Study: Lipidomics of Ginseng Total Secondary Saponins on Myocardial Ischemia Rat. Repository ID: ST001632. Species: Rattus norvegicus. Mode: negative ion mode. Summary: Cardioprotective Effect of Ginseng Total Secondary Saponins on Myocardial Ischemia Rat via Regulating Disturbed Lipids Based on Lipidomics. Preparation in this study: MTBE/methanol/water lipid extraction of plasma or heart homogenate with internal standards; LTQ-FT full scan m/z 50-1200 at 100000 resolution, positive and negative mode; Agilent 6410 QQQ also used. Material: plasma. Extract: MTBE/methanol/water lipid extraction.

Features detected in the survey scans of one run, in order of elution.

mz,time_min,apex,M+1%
747.133,12.18,1.9e3,49
747.319,12.18,1.7e3,138
747.219,12.18,1.7e3,-
747.929,12.18,1.5e3,76
791.492,12.20,3.2e3,-
869.557,12.22,4.3e3,-
747.341,12.22,2.2e3,199
920.563,12.24,5.5e3,-
910.522,12.25,5.6e3,-
855.586,12.25,5.1e3,-
842.547,12.25,2.9e3,-
826.771,12.27,4.5e3,-
826.795,12.27,4.3e3,-
885.784,12.29,5.1e3,-
885.831,12.29,4.8e3,113
885.931,12.29,4.3e3,83
834.566,12.31,6.4e3,-
887.520,12.31,6.2e3,-
886.387,12.31,6.2e3,-
885.873,12.31,6.1e3,-
885.810,12.31,5.4e3,89
885.801,12.31,5.3e3,92
885.218,12.31,5.2e3,140
885.895,12.31,4.8e3,106
885.964,12.31,4.3e3,-
885.905,12.31,4.3e3,87
885.944,12.31,4.1e3,174
886.084,12.31,4.0e3,158
886.166,12.31,3.8e3,140
886.105,12.31,3.7e3,186
885.243,12.31,3.7e3,167
886.204,12.31,3.6e3,-
886.736,12.31,3.5e3,-
885.254,12.31,3.4e3,148
886.246,12.31,3.3e3,222
853.534,12.31,3.0e3,-
885.207,12.31,2.7e3,-
886.214,12.31,2.5e3,-
885.151,12.31,2.4e3,-
885.859,12.32,4.7e3,103
802.208,12.32,4.3e3,104
885.282,12.32,3.9e3,135
885.917,12.32,3.7e3,97
885.192,12.32,3.6e3,-
886.118,12.32,3.4e3,247
885.164,12.32,3.4e3,-
885.226,12.32,3.2e3,-
852.419,12.32,2.0e3,-
803.498,12.34,5.4e3,-
803.703,12.34,4.7e3,-
803.677,12.34,4.5e3,-
885.272,12.34,4.0e3,163
885.327,12.34,3.9e3,137
802.831,12.34,3.5e3,-
802.283,12.34,3.1e3,-
803.716,12.34,2.7e3,-
802.231,12.34,2.5e3,-
802.176,12.34,2.4e3,-
802.198,12.34,2.4e3,-
885.110,12.34,2.4e3,-
802.917,12.34,2.3e3,-
852.490,12.34,1.7e3,-
803.762,12.35,4.5e3,-
802.260,12.35,3.7e3,-
802.275,12.35,3.6e3,115
803.777,12.35,2.9e3,-
430.775,12.37,6.8e3,-
860.582,12.39,2.5e3,-
426.288,12.40,5.7e3,-
795.533,12.42,2.7e3,-
812.537,12.44,2.3e3,-
443.783,12.46,5.8e3,-
955.554,12.46,4.3e3,-
879.210,12.47,1.9e3,164
830.542,12.47,1.9e3,-
917.604,12.49,5.6e3,-
879.486,12.49,4.6e3,-
936.550,12.49,4.4e3,-
762.567,12.49,3.9e3,-
878.855,12.49,3.7e3,62
878.836,12.49,3.6e3,60
878.902,12.49,3.6e3,87
878.873,12.49,3.4e3,-
878.929,12.49,3.1e3,88
878.336,12.49,3.1e3,92
878.885,12.49,3.1e3,-
879.446,12.49,3.1e3,-
878.318,12.49,3.0e3,122
878.251,12.49,3.0e3,164
878.967,12.49,2.8e3,90
878.865,12.49,2.7e3,84
878.280,12.49,2.7e3,168
879.163,12.49,2.7e3,176
879.914,12.49,2.6e3,-
878.920,12.49,2.6e3,86
878.942,12.49,2.4e3,99
878.299,12.49,2.4e3,167
879.006,12.49,2.3e3,95
878.060,12.49,2.2e3,184
879.228,12.49,2.2e3,114
878.269,12.49,2.1e3,-
878.995,12.49,2.1e3,106
879.458,12.51,3.5e3,-
879.178,12.51,2.9e3,151
879.420,12.51,2.5e3,124
879.024,12.51,2.3e3,99
878.909,12.51,2.2e3,101
878.121,12.51,1.8e3,248
878.190,12.51,1.6e3,-
408.288,12.52,3.7e3,-
878.985,12.52,2.3e3,86
716.475,12.54,6.0e3,-
884.564,12.54,4.5e3,-
865.617,12.54,4.0e3,-
875.563,12.54,1.9e3,-
837.551,12.58,5.6e3,-
870.578,12.58,4.0e3,-
440.304,12.59,5.9e3,-
724.530,12.59,4.6e3,-
892.607,12.61,6.8e3,61
854.850,12.61,6.7e3,57
854.806,12.61,6.7e3,65
854.885,12.61,6.6e3,-
854.868,12.61,6.0e3,74
854.946,12.61,4.8e3,110
854.938,12.61,4.8e3,111
854.207,12.61,4.5e3,66
854.921,12.61,4.0e3,135
854.097,12.61,3.6e3,217
855.186,12.61,3.4e3,-
855.142,12.61,3.0e3,224
854.929,12.63,6.4e3,84
854.859,12.63,5.9e3,50
854.910,12.63,5.7e3,76
854.265,12.63,5.6e3,62
854.876,12.63,5.5e3,82
855.424,12.63,5.3e3,-
854.894,12.63,5.1e3,77
854.304,12.63,4.9e3,133
854.974,12.63,4.9e3,89
854.251,12.63,4.7e3,-
854.287,12.63,4.7e3,158
854.321,12.63,4.6e3,139
855.229,12.63,4.6e3,100
855.000,12.63,3.8e3,147
855.291,12.63,3.8e3,245
854.991,12.63,3.5e3,156
855.203,12.63,3.4e3,155
854.002,12.63,3.3e3,206
854.119,12.63,2.5e3,-
853.810,12.63,2.0e3,179
855.009,12.64,3.7e3,105
830.803,12.68,5.0e3,39
831.509,12.68,5.0e3,-
830.322,12.68,4.7e3,-
830.845,12.68,4.7e3,-
869.602,12.68,4.7e3,-
830.795,12.68,4.3e3,45
830.332,12.68,4.3e3,84
830.243,12.68,3.9e3,-
830.886,12.68,3.7e3,132
831.157,12.68,3.4e3,144
830.853,12.68,3.3e3,-
874.617,12.68,3.1e3,-
831.658,12.69,6.1e3,-
830.365,12.69,5.0e3,171
830.387,12.69,5.0e3,134
831.697,12.69,4.6e3,-
830.302,12.69,4.4e3,94
830.274,12.69,4.0e3,109
830.984,12.69,3.9e3,86
830.197,12.69,3.3e3,-
830.107,12.69,3.3e3,240
830.964,12.69,3.3e3,138
830.233,12.69,3.1e3,-
831.910,12.69,2.9e3,-
830.177,12.69,2.9e3,-
830.949,12.69,2.8e3,92
830.120,12.69,2.6e3,-
829.635,12.69,2.2e3,111
830.086,12.69,1.8e3,-
830.356,12.71,4.8e3,211
831.761,12.71,2.8e3,-
830.936,12.71,2.8e3,106
829.924,12.71,1.8e3,196
830.412,12.72,6.0e3,109
830.282,12.72,3.3e3,133
830.207,12.72,3.2e3,-
830.862,12.72,3.1e3,66
830.896,12.72,3.0e3,160
830.828,12.72,3.0e3,61
830.035,12.72,2.4e3,215
830.149,12.72,2.3e3,-
829.910,12.72,1.8e3,-
830.339,12.74,4.1e3,89
788.545,12.74,3.8e3,-
834.527,12.74,3.5e3,-
831.725,12.74,2.6e3,-
914.554,12.76,6.0e3,-
796.587,12.77,6.4e3,-
428.309,12.77,4.3e3,-
865.617,12.77,2.9e3,-
936.597,12.79,4.6e3,-
914.571,12.79,3.0e3,-
906.584,12.79,2.3e3,-
791.491,12.79,2.3e3,-
856.389,12.79,1.4e3,137
873.671,12.81,6.8e3,73
872.564,12.81,4.1e3,-
886.579,12.81,2.9e3,-
856.657,12.81,2.6e3,-
885.598,12.81,2.6e3,-
856.507,12.81,1.8e3,-
780.568,12.83,5.4e3,-
909.604,12.83,3.3e3,-
830.568,12.84,4.7e3,-
792.556,12.84,4.5e3,46
441.318,12.84,2.1e3,-
861.598,12.86,6.1e3,35
601.394,12.86,4.3e3,-
852.578,12.86,3.3e3,-
941.587,12.86,2.2e3,-
840.572,12.86,1.4e3,-
890.552,12.90,5.4e3,-
942.568,12.90,4.1e3,-
939.643,12.90,3.8e3,-
807.656,12.92,1.4e3,-
916.569,12.93,5.7e3,-
890.567,12.93,5.5e3,-
891.599,12.93,4.6e3,-
832.356,12.93,1.9e3,97
833.662,12.95,4.6e3,-
832.388,12.95,2.3e3,176
832.233,12.95,2.1e3,150
832.872,12.95,1.6e3,-
856.498,12.97,2.8e3,-
793.601,12.97,2.5e3,-
855.334,12.97,2.2e3,-
856.712,12.98,6.0e3,-
429.311,12.98,5.9e3,-
769.624,12.98,5.7e3,-
855.901,12.98,3.4e3,-
855.937,12.98,3.2e3,-
713.455,12.98,2.2e3,-
829.714,12.98,2.0e3,-
856.024,12.98,1.8e3,-
856.260,12.98,1.6e3,-
856.050,12.98,1.5e3,-
856.135,12.98,1.3e3,-
892.644,13.00,6.5e3,-
855.371,13.00,1.9e3,121
856.232,13.00,1.3e3,-
894.673,13.02,5.1e3,-
875.614,13.02,4.5e3,-
991.636,13.03,6.7e3,49
881.676,13.03,5.5e3,-
887.604,13.03,4.5e3,-
942.642,13.03,1.7e3,-
838.594,13.05,3.4e3,-
915.615,13.05,2.9e3,-
866.593,13.05,2.8e3,-
778.559,13.05,2.7e3,-
899.583,13.05,2.5e3,-
747.566,13.07,5.2e3,-
971.664,13.07,4.1e3,-
896.639,13.07,4.0e3,54
770.572,13.07,3.9e3,-
754.577,13.07,3.7e3,-
844.563,13.07,3.3e3,-
888.594,13.07,2.7e3,-
805.646,13.07,2.0e3,-
737.558,13.09,5.4e3,43
887.555,13.09,2.2e3,-
922.656,13.09,1.7e3,-
872.567,13.09,1.6e3,-
849.671,13.11,4.7e3,-
914.608,13.11,3.1e3,-
860.597,13.11,2.6e3,-
871.582,13.11,2.5e3,-
865.657,13.11,2.2e3,-
876.604,13.11,1.8e3,-
713.457,13.11,1.3e3,-
816.613,13.13,4.1e3,41
842.673,13.13,3.3e3,-
836.534,13.13,2.6e3,-
819.549,13.13,2.4e3,-
914.552,13.13,2.3e3,83
792.532,13.13,2.1e3,-
568.363,13.13,1.7e3,-
843.750,13.13,1.2e3,65
936.633,13.14,3.9e3,-
835.643,13.14,3.5e3,-
882.675,13.14,3.3e3,-
808.619,13.14,2.7e3,-
872.577,13.14,2.5e3,-
421.835,13.14,2.3e3,-
894.548,13.14,2.0e3,-
783.640,13.16,6.3e3,43
898.655,13.16,5.2e3,56
870.549,13.16,4.2e3,-
928.641,13.16,3.1e3,-
844.616,13.16,2.9e3,-
725.511,13.16,2.9e3,-
891.591,13.16,2.8e3,-
845.567,13.16,2.6e3,-
820.564,13.16,2.2e3,79
881.613,13.16,1.3e3,-
827.541,13.16,1.0e3,-
979.636,13.18,6.8e3,-
748.571,13.18,1.4e3,-
842.576,13.18,8.5e2,-
807.614,13.20,5.4e3,-
843.447,13.20,1.1e3,-
838.530,13.20,7.9e2,-
826.592,13.22,3.5e3,-
826.539,13.22,1.3e3,-
928.626,13.23,6.8e3,-
877.630,13.23,3.7e3,-
994.655,13.25,5.7e3,-
730.577,13.25,2.8e3,-
875.598,13.27,5.7e3,-
901.702,13.27,4.6e3,-
857.310,13.27,4.0e3,58
859.032,13.27,3.9e3,65
858.035,13.27,3.9e3,81
863.686,13.27,3.5e3,-
858.370,13.27,3.5e3,116
857.270,13.27,2.8e3,-
857.350,13.27,2.8e3,-
858.886,13.27,2.5e3,-
702.543,13.27,2.1e3,-
858.815,13.29,5.8e3,-
858.513,13.29,5.6e3,-
857.952,13.29,5.3e3,77
857.981,13.29,5.1e3,96
857.917,13.29,4.9e3,72
858.061,13.29,4.6e3,97
858.048,13.29,4.4e3,77
857.375,13.29,4.4e3,148
857.325,13.29,4.3e3,70
858.850,13.29,4.3e3,-
857.423,13.29,4.2e3,110
857.401,13.29,4.2e3,137
857.993,13.29,4.1e3,126
858.008,13.29,4.1e3,81
857.966,13.29,4.0e3,119
858.224,13.29,3.7e3,212
858.256,13.29,3.7e3,190
858.019,13.29,3.7e3,83
858.444,13.29,3.7e3,125
858.078,13.29,3.6e3,78
857.299,13.29,3.6e3,66
857.243,13.29,3.4e3,76
858.455,13.29,3.4e3,181
857.087,13.29,3.3e3,121
858.141,13.29,3.1e3,154
857.222,13.29,3.1e3,-
858.168,13.29,3.0e3,170
857.256,13.29,3.0e3,86
858.276,13.29,3.0e3,-
856.875,13.29,2.7e3,145
857.184,13.29,2.6e3,73
858.956,13.29,2.6e3,-
858.238,13.29,2.6e3,215
857.018,13.29,2.5e3,152
857.176,13.29,1.9e3,-
858.549,13.30,6.8e3,-
857.389,13.30,4.6e3,129
462.831,13.30,4.2e3,-
857.283,13.30,3.2e3,85
858.099,13.30,3.0e3,113
925.609,13.30,2.8e3,-
858.945,13.30,2.6e3,-
857.000,13.30,1.9e3,212
415.836,13.32,3.1e3,-
857.127,13.32,2.9e3,173
859.016,13.32,2.0e3,-
762.514,13.34,5.4e3,-
851.651,13.34,5.0e3,-
928.673,13.34,4.0e3,-
858.397,13.34,2.5e3,-
856.967,13.34,1.5e3,-
602.387,13.35,5.5e3,-
857.970,13.35,2.6e3,-
423.823,13.35,1.8e3,-
889.619,13.37,5.5e3,-
951.678,13.37,2.7e3,-
1009.625,13.37,2.6e3,-
713.455,13.37,1.7e3,-
680.576,13.39,6.8e3,-
782.653,13.39,5.9e3,-
808.669,13.39,5.6e3,-
844.646,13.39,4.4e3,-
896.644,13.39,3.9e3,68
927.684,13.40,4.8e3,65
922.580,13.40,2.5e3,-
966.662,13.40,2.0e3,-
875.652,13.40,1.2e3,-
922.693,13.42,5.4e3,39
627.409,13.42,4.9e3,-
